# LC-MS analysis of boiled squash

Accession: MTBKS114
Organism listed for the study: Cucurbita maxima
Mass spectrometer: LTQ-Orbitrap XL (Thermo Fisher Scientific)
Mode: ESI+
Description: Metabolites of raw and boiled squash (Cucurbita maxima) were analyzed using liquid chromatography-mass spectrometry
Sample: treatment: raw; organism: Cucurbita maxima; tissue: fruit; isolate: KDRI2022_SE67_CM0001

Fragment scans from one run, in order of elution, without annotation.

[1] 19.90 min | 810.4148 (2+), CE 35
736.276 100
736.995 94
679.753 54
680.497 50
1164.498 35
722.616 28
788.531 19
1165.538 19
665.872 16
666.590 15
1221.438 14
787.804 13
793.750 12
1065.428 12
1222.407 10
994.380 8
1066.376 8
727.613 7
792.843 5
1166.536 5
723.484 4
308.166 4
456.200 3
439.210 3
538.115 3
801.599 3
728.360 3
737.935 3
995.424 3
1067.517 3
609.275 3
1223.588 3
681.809 2
671.350 2
1358.474 2
421.260 2

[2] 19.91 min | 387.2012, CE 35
207.031 100
369.004 30
225.129 25
368.122 15
149.195 10
341.083 9
377.851 6
161.056 5
371.086 4
343.255 3
342.062 3
243.176 3
147.029 2
213.247 2
162.837 2
165.091 2
356.304 2
289.050 2
326.381 2
323.012 2
119.097 2
345.894 2
312.742 1
282.267 1
187.091 1
127.073 1
200.031 1
123.062 1
296.877 1
324.930 1
305.829 1
150.952 1
267.276 1
181.232 1
171.076 1

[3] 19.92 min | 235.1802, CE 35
86.010 100
87.065 5

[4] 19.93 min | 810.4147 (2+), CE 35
736.379 100
737.034 69
679.829 40
680.476 39
1164.500 32
722.600 19
666.020 18
1165.504 16
787.848 15
1221.533 13
788.551 13
1065.445 12
793.272 9
727.942 8
1222.552 8
1066.360 6
994.422 6
794.063 4
1166.560 4
308.365 4
738.061 3
667.082 3
995.454 3
1223.570 3
538.284 2
723.506 2
681.464 2
456.110 2
780.312 2
439.066 2
609.352 2
1181.599 2
671.100 2
688.625 2
1358.417 2
626.162 1

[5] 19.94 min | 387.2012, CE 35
207.083 100
225.017 34
368.667 31
369.355 10
189.097 9
149.192 8
341.029 7
367.830 6
253.232 4
314.661 4
270.715 3
350.905 3
363.119 3
119.092 3
242.105 3
163.116 3
302.352 3
305.724 3
329.130 3
349.135 2
271.318 2
247.060 2
298.173 2
267.058 2
304.936 2
371.459 2
213.067 2
175.193 2
215.023 2
297.021 2
123.066 2
243.237 2
358.290 2
249.257 2
370.287 2
323.071 2

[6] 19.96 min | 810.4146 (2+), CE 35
736.547 100
680.033 57
1164.488 24
788.041 20
737.427 13
1165.514 12
680.995 10
1221.520 9
1065.347 9
723.081 9
665.833 9
722.340 8
666.601 8
1222.494 7
793.893 6
1066.472 6
793.034 5
735.937 5
727.806 5
994.316 5
1166.477 4
788.916 3
308.311 3
995.362 2
456.230 2
1223.467 2
439.149 2
538.408 2
671.176 2
728.553 2
1358.684 2
421.195 1
609.379 1
1067.592 1
626.446 1
780.239 1

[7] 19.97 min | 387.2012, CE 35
207.097 100
369.000 40
224.978 38
368.238 11
305.742 11
223.863 7
213.097 7
377.843 6
369.865 6
341.030 6
161.188 5
361.378 5
283.192 5
367.259 4
134.999 4
357.192 3
302.304 3
137.139 3
163.121 3
329.087 2
363.661 2
145.139 2
147.096 2
343.234 2
344.128 2
285.166 2
127.045 2
222.171 2
272.026 2
215.030 2
267.164 2
345.233 2
314.246 2
316.358 2
230.251 2
256.219 1

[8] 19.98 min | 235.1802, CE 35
86.005 100
87.020 5

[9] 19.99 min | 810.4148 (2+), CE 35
736.545 100
680.020 55
1164.496 20
737.416 15
666.084 14
787.821 12
1165.483 11
1065.468 10
788.547 9
723.089 9
680.962 8
722.388 8
1221.542 8
793.629 8
1222.498 6
727.742 5
994.379 5
1166.440 4
1066.453 4
792.758 3
308.255 3
995.432 3
1136.577 2
1163.866 2
735.872 2
667.012 2
780.256 2
1223.394 2
439.166 2
456.180 1
801.668 1
1358.542 1
538.316 1
555.285 1
671.112 1
728.501 1

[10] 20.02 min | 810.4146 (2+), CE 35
736.364 100
737.044 71
679.872 54
680.504 36
1164.446 30
722.626 21
666.063 21
1165.542 17
788.511 16
787.809 14
1065.432 13
1221.484 13
793.207 11
1222.518 9
727.746 8
1066.479 7
994.438 6
666.936 5
308.217 4
794.011 4
1166.626 4
995.375 3
456.209 3
538.286 3
728.662 3
421.302 3
723.521 3
671.176 2
1358.634 2
1223.474 2
626.343 2
681.524 2
801.618 2
1359.701 2
555.240 2
682.318 2

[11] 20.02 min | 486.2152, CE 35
468.176 100
450.209 42
379.128 26
451.091 23
469.109 22
347.094 5
361.117 4
432.959 3
301.140 3
404.175 2
329.017 2
422.226 2
432.296 2
283.233 2
160.121 1
333.107 1

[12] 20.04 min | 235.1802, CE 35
86.013 100
87.037 5

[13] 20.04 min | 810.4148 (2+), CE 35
736.370 100
680.004 84
737.046 81
1164.493 32
788.082 29
1165.464 22
722.594 21
680.899 19
665.885 18
1221.502 13
793.394 13
1065.436 13
1222.476 9
666.648 8
994.445 8
1066.489 8
788.946 7
728.078 7
1166.513 6
308.171 6
538.318 4
737.895 4
456.157 3
995.520 3
1223.472 3
727.400 3
723.572 3
1358.716 3
780.541 2
439.159 2
779.483 2
609.190 2
681.710 2
713.661 2
1136.578 2
1067.644 2

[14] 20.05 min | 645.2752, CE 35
627.199 100
599.428 44
609.265 41
628.219 35
610.455 20
414.379 20
574.236 18
328.283 17
396.281 15
361.089 15
411.430 14
427.209 14
445.279 14
483.223 13
566.592 13
383.167 12
273.979 12
428.271 11
252.231 11
327.111 11
409.189 11
412.166 11
492.169 10
429.239 10
298.203 10
345.981 10
563.144 10
347.047 10
453.343 10
382.286 10
275.255 9
457.370 9
582.177 9
600.448 9
261.808 9
475.967 9

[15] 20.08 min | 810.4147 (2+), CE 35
736.395 100
679.992 79
737.071 74
1164.411 31
722.588 20
1165.535 15
665.798 14
788.513 13
1221.480 13
787.802 13
1065.533 12
793.606 12
666.623 11
680.912 9
728.112 8
1222.487 7
994.528 6
1066.451 6
308.259 4
1166.609 4
727.375 3
1223.465 3
723.577 3
995.396 3
1358.495 3
681.606 3
671.194 2
456.217 2
792.767 2
779.875 2
1136.542 2
713.832 2
538.405 2
555.316 2
439.026 2
609.330 2

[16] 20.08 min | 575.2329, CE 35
413.082 100
233.089 100
215.075 66
251.045 56
205.074 53
395.141 45
187.202 41
173.081 23
191.045 20
377.118 20
209.090 16
189.181 16
359.039 10
397.180 10
269.004 9
177.188 8
197.170 8
341.176 7
283.165 6
217.101 6
199.218 5
299.173 5
163.074 4
235.149 4
239.191 3
169.098 3
323.202 3
223.134 3
207.165 3
253.133 3
317.254 3
171.180 3
179.204 3
175.132 2
255.278 2
557.195 2

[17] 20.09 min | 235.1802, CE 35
86.043 100
87.047 5

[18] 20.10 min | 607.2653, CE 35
448.242 100
397.236 90
398.215 22
577.248 22
449.216 20
195.104 16
365.192 13
368.097 12
436.213 9
395.227 9
578.314 8
236.133 8
366.243 6
592.239 4
434.151 3
591.151 3
369.183 3
336.318 2
174.196 2
224.134 2
437.115 2
192.196 2
348.243 2
435.441 2
337.306 1
413.245 1
380.285 1
288.202 1
353.263 1
593.301 1
322.251 1

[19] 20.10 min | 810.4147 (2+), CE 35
736.533 100
679.781 31
680.483 28
1164.414 18
666.128 16
788.075 15
737.462 15
722.585 13
1165.466 12
1065.467 10
1221.514 8
793.073 6
727.657 6
1222.527 5
994.335 4
793.999 3
1166.403 3
1066.445 3
308.177 3
995.391 2
723.456 2
788.877 2
1223.637 2
667.001 2
801.594 2
439.100 2
456.180 2
1358.451 2
626.188 2
555.236 1
728.619 1
681.489 1
1067.463 1
671.395 1
538.201 1
1136.736 1

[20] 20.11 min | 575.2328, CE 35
413.220 100
233.134 100
215.155 71
250.969 65
395.184 57
205.137 54
187.186 37
189.184 18
191.135 18
377.037 17
209.129 17
173.088 15
397.201 12
217.158 11
359.090 10
269.173 9
177.163 8
197.106 8
323.112 5
199.127 4
295.147 4
283.120 4
163.140 4
341.164 4
207.181 4
179.185 3
235.132 3
271.219 3
335.075 3
241.244 3
181.095 3
169.160 3
253.181 3
223.014 3
557.282 3
313.213 3

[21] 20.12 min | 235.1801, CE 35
86.041 100
87.057 5

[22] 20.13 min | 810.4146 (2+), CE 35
736.560 100
680.045 50
1164.510 18
788.075 17
666.019 13
737.538 12
1165.457 11
722.988 9
1065.438 8
680.980 8
722.338 8
1221.560 7
1222.527 5
727.649 4
793.211 4
994.381 4
1166.567 4
1066.371 3
794.036 3
308.240 3
1223.485 3
456.249 2
666.986 2
788.983 2
538.180 2
728.567 2
995.355 2
671.203 1
1067.476 1
439.111 1
780.271 1
609.263 1
290.244 1
1359.564 1
1136.421 1

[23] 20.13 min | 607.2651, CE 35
397.237 100
448.229 98
577.199 23
398.232 22
449.205 19
195.059 19
365.187 13
436.212 12
368.182 11
395.234 10
578.226 8
236.177 8
366.220 4
174.133 4
592.278 4
224.144 3
369.191 3
434.192 3
591.264 3
437.256 2
413.311 2
192.072 2
435.515 2
336.227 2
404.263 2
348.207 1
196.064 1
363.321 1
237.124 1
353.126 1
242.237 1
380.405 1
354.288 1

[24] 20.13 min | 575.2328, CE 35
413.214 100
233.063 78
215.123 54
251.010 50
395.141 47
205.195 42
187.132 30
191.133 19
377.143 17
173.103 17
412.476 13
209.180 12
189.221 12
397.224 9
177.200 8
359.143 7
269.135 7
197.081 7
341.241 5
283.122 5
217.105 5
199.173 4
207.114 4
557.070 3
235.160 3
163.186 3
335.130 3
255.174 3
299.326 3
223.173 3
271.007 3
169.196 3
253.232 3
322.977 2
181.173 2
227.176 2

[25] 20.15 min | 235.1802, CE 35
86.036 100
87.027 5

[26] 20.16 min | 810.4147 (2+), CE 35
736.568 100
679.890 33
680.535 26
1164.423 19
788.062 18
737.436 14
1165.445 12
665.893 11
1065.520 9
722.367 8
1221.619 8
723.112 8
666.708 7
1222.530 6
793.157 5
728.096 5
1066.531 5
994.281 4
794.061 4
308.148 3
1166.483 3
681.492 2
789.019 2
727.450 2
421.214 2
1223.440 2
456.236 2
995.409 2
780.217 2
1136.508 2
671.614 1
538.365 1
555.306 1
682.895 1
626.363 1
439.064 1

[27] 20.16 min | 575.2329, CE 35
413.092 100
233.154 69
215.076 53
250.996 46
205.068 43
395.118 35
187.114 29
191.155 14
209.063 14
173.177 14
189.035 13
377.212 13
397.141 8
269.108 8
177.148 6
359.204 6
412.457 6
217.169 5
196.989 5
341.062 4
323.106 4
163.056 4
235.031 3
295.246 3
283.069 3
199.070 3
207.100 3
255.180 3
299.106 3
331.098 3
557.206 2
231.137 2
313.234 2
317.251 2
307.228 2
289.117 2

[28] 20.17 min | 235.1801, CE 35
86.032 100
87.045 6

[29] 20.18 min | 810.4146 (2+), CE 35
736.581 100
679.801 36
680.437 27
788.197 21
1164.457 19
722.631 16
737.537 12
1165.451 11
1221.547 10
666.514 9
1065.444 8
665.808 7
793.683 5
994.402 5
1066.505 5
1222.606 4
727.750 4
735.924 4
681.393 3
723.589 3
1166.502 3
792.826 3
308.160 3
456.167 2
995.466 2
779.721 2
728.443 2
1223.566 2
439.170 2
555.323 1
1136.278 1
538.346 1
682.325 1
421.286 1
657.209 1
787.509 1

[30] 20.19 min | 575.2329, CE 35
413.083 100
233.214 49
251.116 35
215.133 33
205.066 31
395.163 28
187.088 22
173.112 12
377.098 12
190.982 12
209.066 10
189.192 7
217.129 6
397.311 6
341.113 5
207.209 5
359.261 4
177.185 4
269.181 4
169.106 3
283.148 3
199.098 3
223.094 2
323.130 2
163.147 2
299.122 2
253.047 2
281.291 2
313.165 2
197.151 2
255.140 2
171.222 2
213.207 2
235.075 2
305.069 2
366.153 2

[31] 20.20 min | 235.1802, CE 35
86.046 100
87.086 5

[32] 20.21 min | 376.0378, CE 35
307.958 100
309.025 5

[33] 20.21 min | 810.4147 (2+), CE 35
736.269 100
737.041 93
680.002 91
1164.437 32
666.003 31
1165.550 22
788.555 17
680.968 16
787.814 16
1221.568 16
793.351 15
1065.499 15
723.077 15
722.391 14
1222.514 10
727.701 7
994.389 6
1066.406 6
1166.575 5
308.208 5
456.195 4
666.883 3
728.539 3
1223.447 3
995.413 3
801.716 3
671.988 3
682.100 3
538.363 2
439.211 2
421.176 2
555.143 2
671.106 2
780.717 2
626.192 2
764.489 2

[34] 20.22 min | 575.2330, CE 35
413.078 100
233.072 56
251.006 38
215.140 36
205.162 26
395.081 26
187.083 22
377.162 12
190.988 12
209.039 11
173.113 10
189.224 8
268.952 8
359.081 6
341.204 5
397.346 5
283.138 4
323.197 4
177.224 4
197.159 4
175.087 3
255.052 3
557.136 3
305.054 2
367.186 2
252.977 2
217.153 2
235.147 2
171.178 2
277.208 2
222.894 2
366.250 2
169.099 2
181.119 2
259.196 2
199.167 2

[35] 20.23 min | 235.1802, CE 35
86.041 100
87.068 5

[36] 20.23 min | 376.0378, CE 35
307.914 100
309.043 8

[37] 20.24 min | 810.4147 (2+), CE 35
736.542 100
680.028 49
1164.461 17
788.064 17
666.151 15
737.425 14
722.645 13
1165.515 10
1221.534 9
1065.364 8
680.956 7
793.468 6
1222.600 5
727.731 5
1066.373 4
994.490 4
1166.567 2
308.201 2
439.215 2
723.526 2
792.766 2
995.397 2
788.962 2
456.222 2
1223.568 2
421.249 2
728.496 2
1067.465 2
555.309 2
780.332 1
794.527 1
1359.613 1
1358.520 1
801.665 1
657.444 1
667.175 1

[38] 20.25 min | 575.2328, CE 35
413.097 100
233.180 47
251.056 31
215.144 28
205.131 27
395.187 25
187.128 14
191.133 9
173.125 9
189.193 8
377.089 8
209.115 7
269.011 6
359.301 6
397.115 4
366.258 4
197.041 4
217.088 4
557.212 3
316.989 3
299.221 3
341.245 3
305.224 3
177.089 3
223.135 2
255.220 2
295.238 2
199.001 2
323.230 2
283.256 2
163.050 2
279.101 2
364.984 2
335.091 2
263.245 2
367.194 1

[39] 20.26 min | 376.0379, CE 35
307.972 100
308.912 6

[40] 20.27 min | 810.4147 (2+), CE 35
736.390 100
737.081 83
679.790 55
680.524 48
1164.518 30
1165.543 21
787.812 18
666.526 16
1221.492 16
722.377 16
723.112 15
1065.426 14
793.476 11
788.451 11
665.753 10
728.082 8
1222.598 7
994.244 7
1066.439 7
1166.546 6
995.386 5
308.196 4
456.211 4
727.248 4
789.186 3
439.130 3
1223.515 3
780.237 3
538.343 3
1358.385 2
681.929 2
1163.909 2
555.178 2
1136.425 2
794.398 2
1067.576 2
